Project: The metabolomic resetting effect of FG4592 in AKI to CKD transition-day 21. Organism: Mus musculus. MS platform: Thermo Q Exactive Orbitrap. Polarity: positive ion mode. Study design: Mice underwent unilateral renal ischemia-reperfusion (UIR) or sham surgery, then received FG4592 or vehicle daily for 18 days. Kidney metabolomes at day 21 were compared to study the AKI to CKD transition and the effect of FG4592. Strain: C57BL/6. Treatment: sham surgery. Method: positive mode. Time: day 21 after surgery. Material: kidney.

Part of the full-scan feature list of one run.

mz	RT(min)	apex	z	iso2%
633.0	1.43	7.3e5	-	-
108.0	1.43	6.4e5	-	-
391.3	1.43	6.1e5	-	-
253.1	1.43	5.8e5	-	-
400.1	1.43	4.4e5	-	-
238.1	1.45	3.3e6	-	-
245.1	1.45	2.0e6	-	-
290.1	1.45	1.9e6	-	-
144.1	1.45	1.6e6	-	-
137.1	1.45	1.3e6	-	-
114.1	1.45	1.3e6	-	-
161.1	1.45	1.1e6	-	-
253.0	1.45	9.7e5	-	-
539.0	1.45	7.7e5	-	-
250.1	1.45	7.3e5	-	-
511.1	1.45	7.0e5	-	-
202.1	1.45	6.9e5	-	-
414.0	1.45	5.2e5	-	-
360.1	1.45	4.9e5	-	-
196.1	1.45	4.2e5	-	-
233.1	1.47	3.1e6	1	-
299.2	1.47	3.0e6	-	-
208.1	1.47	2.0e6	-	-
172.1	1.47	1.8e6	-	-
273.1	1.47	1.6e6	-	-
288.1	1.47	1.5e6	1	-
270.1	1.47	1.4e6	-	-
163.1	1.47	1.3e6	-	-
171.1	1.47	1.2e6	-	-
116.1	1.47	1.2e6	-	-
268.1	1.47	1.0e6	-	-
217.1	1.47	9.7e5	-	-
138.1	1.47	7.4e5	-	-
323.1	1.47	7.1e5	-	-
320.1	1.47	5.4e5	-	-
168.0	1.47	5.1e5	-	-
331.3	1.47	4.4e5	-	-
93.0	1.47	3.9e5	-	-
86.1	1.49	3.3e6	-	-
87.0	1.49	3.3e6	-	-
191.1	1.49	1.9e6	-	-
166.1	1.49	1.1e6	-	-
124.0	1.49	9.2e5	-	-
129.1	1.49	9.2e5	-	-
166.1	1.49	8.1e5	-	-
131.0	1.49	6.5e5	-	-
178.1	1.49	6.4e5	-	-
198.1	1.49	4.4e5	-	-
128.1	1.51	3.5e6	-	-
405.1	1.51	3.0e6	-	-
140.0	1.51	2.3e6	-	-
261.0	1.51	1.8e6	-	-
166.1	1.51	1.7e6	-	-
199.2	1.51	1.1e6	-	-
173.0	1.51	1.1e6	-	-
126.1	1.51	9.4e5	-	-
117.0	1.51	9.3e5	-	-
137.1	1.51	6.5e5	-	-
163.1	1.51	5.9e5	-	-
248.1	1.51	3.3e5	-	-
240.1	1.53	3.2e6	-	-
255.1	1.53	2.0e6	-	-
143.0	1.53	1.5e6	-	-
284.1	1.53	1.2e6	-	-
245.1	1.53	8.8e5	-	-
162.1	1.53	8.6e5	-	-
257.1	1.53	8.1e5	-	-
160.1	1.53	7.3e5	-	-
103.0	1.53	6.9e5	-	-
112.0	1.53	6.6e5	-	-
153.1	1.53	6.6e5	-	-
153.1	1.53	5.9e5	-	-
219.2	1.55	3.8e6	-	-
204.1	1.55	3.6e6	-	-
142.0	1.55	2.7e6	-	-
370.1	1.55	2.6e6	1	-
196.1	1.55	1.1e6	-	-
238.2	1.55	1.1e6	-	-
291.2	1.55	7.7e5	-	-
117.1	1.55	6.1e5	-	-
111.1	1.55	5.6e5	-	-
102.1	1.55	4.8e5	-	-
125.1	1.55	3.4e5	-	-
174.1	1.57	2.6e6	-	-
310.1	1.57	2.2e6	-	-
129.1	1.57	2.2e6	-	-
137.0	1.57	2.2e6	-	-
205.1	1.57	2.1e6	1	-
150.0	1.57	1.6e6	-	-
199.2	1.57	1.2e6	-	-
191.1	1.57	1.2e6	-	-
326.1	1.57	1.2e6	-	-
252.1	1.57	9.8e5	-	-
173.0	1.57	9.7e5	-	-
319.1	1.57	7.3e5	-	-
154.0	1.57	6.4e5	-	-
154.1	1.57	6.1e5	-	-
129.1	1.57	5.8e5	-	-
167.0	1.57	3.4e5	-	-
227.0	1.57	2.6e5	-	-
127.0	1.60	3.5e6	-	-
254.1	1.60	3.2e6	-	-
159.0	1.60	3.0e6	-	-
90.1	1.60	2.9e6	-	-
171.1	1.60	1.7e6	-	-
101.1	1.60	1.7e6	-	-
202.1	1.60	1.1e6	-	-
158.1	1.60	9.3e5	-	-
142.0	1.60	9.1e5	-	-
305.1	1.60	7.1e5	-	-
157.1	1.60	6.0e5	-	-
100.0	1.60	5.5e5	-	-
107.1	1.60	5.4e5	-	-
206.1	1.60	2.9e5	-	-
276.1	1.62	2.8e6	-	-
247.1	1.62	2.3e6	1	-
262.1	1.62	2.3e6	-	-
133.1	1.62	1.7e6	-	-
175.1	1.62	1.7e6	-	-
235.2	1.62	1.5e6	-	-
174.1	1.62	1.5e6	-	-
202.1	1.62	1.2e6	-	-
175.1	1.62	1.2e6	-	-
214.6	1.62	1.2e6	-	-
190.1	1.62	1.0e6	-	-
129.1	1.62	1.0e6	-	-
136.1	1.62	9.5e5	-	-
157.1	1.62	8.1e5	-	-
306.1	1.62	7.4e5	-	-
308.1	1.62	7.4e5	-	-
147.1	1.62	6.8e5	-	-
154.1	1.62	5.0e5	-	-
142.1	1.62	4.5e5	-	-
449.1	1.62	4.5e5	-	-
215.1	1.62	4.3e5	-	-
125.1	1.62	4.2e5	-	-
169.1	1.62	3.5e5	-	-
116.1	1.64	3.4e6	-	-
264.2	1.64	3.0e6	-	-
174.1	1.64	2.6e6	-	-
433.1	1.64	2.5e6	-	-
266.2	1.64	2.1e6	-	-
186.1	1.64	2.0e6	-	-
163.1	1.64	1.6e6	-	-
171.1	1.64	1.4e6	-	-
394.2	1.64	1.4e6	-	-
415.0	1.64	1.4e6	-	-
222.1	1.64	1.3e6	-	-
252.2	1.64	1.2e6	-	-
173.0	1.64	1.2e6	-	-
199.2	1.64	1.1e6	-	-
161.1	1.64	1.1e6	-	-
116.1	1.64	1.1e6	-	-
155.1	1.64	1.0e6	-	-
190.1	1.64	9.4e5	-	-
244.1	1.64	9.0e5	-	-
98.1	1.64	8.1e5	-	-
129.1	1.64	7.8e5	-	-
275.2	1.64	7.7e5	-	-
141.1	1.64	7.5e5	-	-
168.1	1.64	6.8e5	-	-
142.1	1.64	6.5e5	-	-
293.2	1.64	6.2e5	-	-
323.2	1.64	6.0e5	-	-
184.1	1.64	5.3e5	-	-
194.0	1.64	3.8e5	-	-
260.1	1.64	3.1e5	-	-
317.2	1.64	3.0e5	-	-
128.1	1.66	3.7e6	-	-
187.1	1.66	3.2e6	-	-
137.1	1.66	1.9e6	-	-
126.0	1.66	1.8e6	-	-
173.1	1.66	1.7e6	-	-
152.1	1.66	1.7e6	-	-
398.1	1.66	1.6e6	-	-
222.1	1.66	1.1e6	-	-
218.1	1.66	1.1e6	-	-
219.2	1.66	9.0e5	-	-
112.1	1.66	8.6e5	-	-
151.1	1.66	7.3e5	-	-
178.1	1.66	6.8e5	-	-
224.1	1.66	6.3e5	-	-
290.1	1.66	6.3e5	-	-
301.1	1.66	6.3e5	-	-
191.1	1.66	5.9e5	-	-
158.1	1.66	5.8e5	-	-
99.1	1.66	5.5e5	-	-
160.1	1.66	5.3e5	-	-
180.1	1.66	5.2e5	-	-
133.1	1.66	5.0e5	-	-
184.1	1.66	4.7e5	-	-
153.1	1.66	4.6e5	-	-
139.0	1.66	4.4e5	-	-
260.2	1.66	3.4e5	-	-
111.0	1.66	3.1e5	-	-
162.1	1.68	3.8e6	1	-
244.1	1.68	3.5e6	-	-
146.1	1.68	3.1e6	-	-
194.0	1.68	2.4e6	-	-
130.1	1.68	2.0e6	-	-
